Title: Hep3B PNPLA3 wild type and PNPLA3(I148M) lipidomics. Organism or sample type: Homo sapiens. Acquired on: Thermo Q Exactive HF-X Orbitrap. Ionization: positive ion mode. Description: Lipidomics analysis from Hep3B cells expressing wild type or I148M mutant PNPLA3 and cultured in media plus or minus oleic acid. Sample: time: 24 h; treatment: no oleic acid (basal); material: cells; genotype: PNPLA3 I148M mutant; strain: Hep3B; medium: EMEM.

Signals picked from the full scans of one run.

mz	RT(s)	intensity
1514.1130	867	1.2e6
808.6648	867	1.1e6
740.6405	867	1.0e6
916.6794	867	7.8e5
787.0686	867	7.4e5
1505.2040	867	5.5e5
741.6282	867	5.1e5
1550.2096	868	2.3e6
214.3716	868	1.3e6
788.2218	868	9.6e5
830.5215	868	8.8e5
1577.2303	869	3.4e6
789.0189	869	1.4e6
789.7298	869	1.1e6
844.6069	870	3.2e6
659.5980	870	7.0e5
758.6055	870	6.6e5
567.5737	870	5.3e5
1337.8668	871	6.5e6
1359.8468	871	3.5e6
1354.8943	871	3.2e6
778.5758	871	3.1e6
827.5753	871	2.4e6
1576.2268	872	3.8e6
716.5541	872	1.0e6
808.0905	872	7.0e5
788.1934	872	6.9e5
1569.1661	872	5.3e5
825.6113	872	5.1e5
893.6094	873	7.6e5
838.2363	873	6.7e5
790.0230	873	5.4e5
835.6588	873	5.2e5
788.4556	874	8.9e5
788.8006	874	5.4e5
800.1077	874	1.2e6
872.5665	874	8.4e5
1172.7652	874	8.4e5
1204.9051	874	6.4e5
858.6691	874	6.2e5
205.0747	874	5.6e5
826.5725	875	4.2e6
832.6543	875	2.6e6
782.1792	875	2.3e6
878.5858	875	1.9e6
892.6061	875	1.3e6
796.1463	875	1.2e6
946.5721	875	1.2e6
783.1726	875	1.2e6
794.6232	875	7.3e5
795.1316	876	2.2e6
811.1008	876	1.2e6
1599.2102	876	7.4e5
859.2507	876	7.3e5
848.6166	877	1.2e6
837.2377	877	9.7e5
860.2512	877	6.6e5
840.5726	877	6.2e5
789.0402	877	5.5e5
565.5664	878	6.7e6
824.1080	878	5.3e5
609.6042	878	5.3e5
588.5519	878	5.1e5
703.5393	879	5.7e5
818.5930	880	5.1e6
766.5740	880	1.2e6
633.5809	880	5.7e5
1584.1939	881	9.8e5
662.5721	882	1.6e6
655.5655	882	1.3e6
1120.7708	882	7.6e5
683.5006	882	5.0e5
667.5275	882	9.3e5
782.6528	882	9.3e5
780.5520	882	6.9e5
1311.8514	883	5.2e6
1328.8772	883	3.0e6
902.8169	883	2.7e6
876.8011	883	2.4e6
1333.8329	883	2.4e6
807.6349	884	3.1e6
860.6155	885	7.3e5
712.5866	885	6.4e5
739.5721	885	5.9e5
671.5615	886	4.8e5
840.6461	887	5.8e6
1124.7664	887	7.3e5
788.7526	887	4.8e5
562.5560	887	4.8e5
891.6659	888	5.6e5
568.5667	888	5.3e5
756.5512	888	5.0e5
861.6184	888	4.9e5
669.5457	890	8.8e5
713.5855	890	5.4e5
707.5008	891	3.8e6
341.3050	891	1.0e6
778.6231	892	5.7e5
725.6874	894	7.6e5
776.6160	895	4.4e6
1151.8142	895	3.3e6
630.6181	895	1.1e6
780.5907	895	7.2e5
723.6017	896	4.4e6
1156.7697	896	3.3e6
868.6061	896	1.1e6
1116.7761	896	1.0e6
654.5800	896	6.5e5
632.5974	896	5.4e5
693.5431	898	5.5e6
709.5173	898	2.4e6
729.6611	898	2.0e6
671.5611	898	1.2e6
831.6945	898	1.1e6
745.6564	899	4.4e6
761.6511	899	3.1e6
1006.8607	899	9.0e5
415.3204	899	6.4e5
758.2222	899	4.9e5
1027.9133	900	1.1e6
714.6032	901	6.2e6
719.5588	901	4.9e6
735.5325	901	2.2e6
697.5769	901	9.7e5
271.1515	901	8.0e5
741.6142	901	7.1e5
821.6511	902	8.8e5
1359.8489	902	6.0e5
794.5674	902	5.3e5
1484.9202	903	7.7e5
1337.8675	904	2.1e6
227.0702	904	1.4e6
1354.8940	904	1.1e6
804.5904	905	6.6e6
526.4311	905	1.9e6
822.6368	906	1.8e6
972.7344	906	7.6e5
1281.8419	906	7.2e5
607.4697	907	5.3e6
1150.7834	907	2.1e6
1201.9927	907	1.0e6
569.5143	907	8.7e5
1175.9758	907	6.5e5
848.6153	907	6.1e5
1181.0627	908	4.7e6
1155.0469	908	3.2e6
663.4535	908	3.0e6
680.4803	908	1.6e6
650.5711	908	6.9e5
1001.9051	908	5.4e5
1207.0783	909	4.4e6
1130.7536	909	3.5e6
1125.7986	910	5.7e6
688.5871	910	2.8e6
604.6024	910	2.1e6
595.5295	910	1.7e6
1090.7604	910	1.7e6
621.5448	910	1.2e6
1228.0076	910	8.3e5
367.3206	910	6.9e5
214.3689	910	6.4e5
946.7188	910	5.5e5
629.5037	910	4.9e5
1233.0937	911	2.4e6
664.4574	911	1.5e6
802.6766	911	1.1e6
679.4819	911	9.3e5
1254.0227	911	5.6e5
512.3006	911	5.1e5
1238.0494	912	6.0e6
659.5012	912	5.1e6
846.6382	912	1.4e6
668.6171	912	1.2e6
265.2524	912	5.9e5
756.5897	912	5.7e5
850.6305	912	5.5e5
1236.0343	913	5.0e5
1262.0496	913	2.7e6
1257.0959	913	7.5e5
1283.1084	913	7.0e5
1288.0653	914	2.7e6
770.6495	914	5.9e5
704.5568	914	5.2e5
361.2734	915	3.5e6
274.2738	915	2.7e6
627.5340	915	1.8e6
287.2367	915	1.6e6
496.4206	915	1.0e6
1307.1110	915	1.0e6
269.2262	915	1.0e6
718.5958	915	7.0e5
246.2427	915	6.4e5
1312.0654	916	4.4e6
828.6475	916	3.3e6
714.6030	916	1.0e6
890.6634	916	1.0e6
1206.7918	916	6.7e5
311.2577	916	5.4e5
483.4084	916	4.8e5
730.5744	917	2.6e6
